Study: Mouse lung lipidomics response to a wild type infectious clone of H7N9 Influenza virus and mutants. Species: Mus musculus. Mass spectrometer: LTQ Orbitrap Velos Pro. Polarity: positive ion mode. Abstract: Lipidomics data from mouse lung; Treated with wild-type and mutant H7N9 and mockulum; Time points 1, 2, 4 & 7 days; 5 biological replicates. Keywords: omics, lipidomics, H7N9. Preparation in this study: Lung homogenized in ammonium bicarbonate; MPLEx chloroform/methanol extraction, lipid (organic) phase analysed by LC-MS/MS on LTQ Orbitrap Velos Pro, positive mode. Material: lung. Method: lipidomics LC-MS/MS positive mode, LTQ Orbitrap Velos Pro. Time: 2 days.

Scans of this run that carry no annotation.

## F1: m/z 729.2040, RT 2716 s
strong (>30%): 184.0723
medium (5-30%): 669.5807 185.0580 711.4961 630.6605 683.4540 684.5657 710.6699 490.0539 631.5428
weak (<5%): 694.6095 653.4917 414.9952 453.2882 629.6310 580.2247 239.2140 624.1108 641.3501 353.1176 588.5537 502.4931

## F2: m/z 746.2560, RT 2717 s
strong (>30%): 431.1336 669.0886 184.0216 728.6079 683.3378 429.1474 430.0979
medium (5-30%): 447.1968 357.1149 371.1921 355.0363 445.1442 386.2986 729.6152 653.4238 446.1726 194.9971 687.5703 415.1408 727.5988 551.5693 373.1553

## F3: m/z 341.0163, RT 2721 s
strong (>30%): 325.0263 323.3198 281.2389 285.2822 325.9884 267.1837
medium (5-30%): 322.2726 299.2561 305.3137 97.0963 109.1420 295.2066 282.9969 111.1245 265.3304 304.1196 165.1400 312.3245 137.1011 280.3041 249.2942 181.1013

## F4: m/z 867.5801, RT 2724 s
strong (>30%): 604.6547 809.6968 849.6392 782.7200 623.6823 603.6077 612.1093 804.3440
medium (5-30%): 394.8597 765.5930 807.6604 847.0938 786.6843 585.7406 715.3428 681.4491 682.5471 321.7014 683.4843 779.7162 780.6720 607.5745

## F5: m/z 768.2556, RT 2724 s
strong (>30%): 184.0723 100.1117
medium (5-30%): 198.9734 585.4467 162.9547 659.3723 618.9611 603.7458 489.4166 125.0003 599.4973 255.8652 211.2461 597.1016 190.0475
weak (<5%): 558.8656 175.0224 97.8662 132.8386 173.9902

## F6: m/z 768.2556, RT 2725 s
strong (>30%): 709.4520 551.5718
medium (5-30%): 183.9965 669.6066 750.6587 627.6428 708.2827 749.6287 751.4767 670.5850 585.5771 705.7528
weak (<5%): 644.5702 643.4604 583.5089 198.9041 550.9675 706.5909 723.3838 693.1837 522.7073 489.3678

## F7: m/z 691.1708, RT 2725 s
strong (>30%): 374.1146 373.1108 375.0716 358.1048 357.0817 376.0966 372.1357 184.0492 359.0598
medium (5-30%): 360.0554 356.0617 371.1011 355.0402 673.5177 674.2876 672.6469
weak (<5%): 497.4662 549.6082 184.9891 377.0375 269.0029 270.0298

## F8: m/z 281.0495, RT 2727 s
strong (>30%): 281.0500
medium (5-30%): 265.0186
weak (<5%): 266.9978 221.1384 179.0920 263.1765 109.1008

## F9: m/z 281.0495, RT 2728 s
strong (>30%): 263.2253 221.0848 245.2424
medium (5-30%): 235.1418 207.1164 264.1523 205.2064 239.2216 223.1559 123.1249 225.1837
weak (<5%): 193.1267 153.1715 262.3154 253.2353 155.1418 169.1802 151.1626 137.1299 264.9130 153.8327 238.1009

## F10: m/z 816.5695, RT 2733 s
strong (>30%): 631.6282
medium (5-30%): 798.7850 758.6339 647.6041 799.6672 549.1354 756.5056 757.4594 675.6953 630.8599 629.6407 771.2734 478.0772 617.5719 475.1332 513.4916 627.7975 645.5964 491.0667 644.6373
weak (<5%): 632.5432 354.3370

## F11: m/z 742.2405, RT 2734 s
strong (>30%): 184.0722 682.4746 558.4832 683.4788 559.4862
weak (<5%): 734.2189 338.7613 109.8779 286.8550

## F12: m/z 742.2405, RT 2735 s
strong (>30%): 682.5262 683.5042
medium (5-30%): 183.9658 601.6204
weak (<5%): 644.5786 724.6129 723.7599 684.3538 558.6224 524.1770 697.5319 699.4308 563.3473
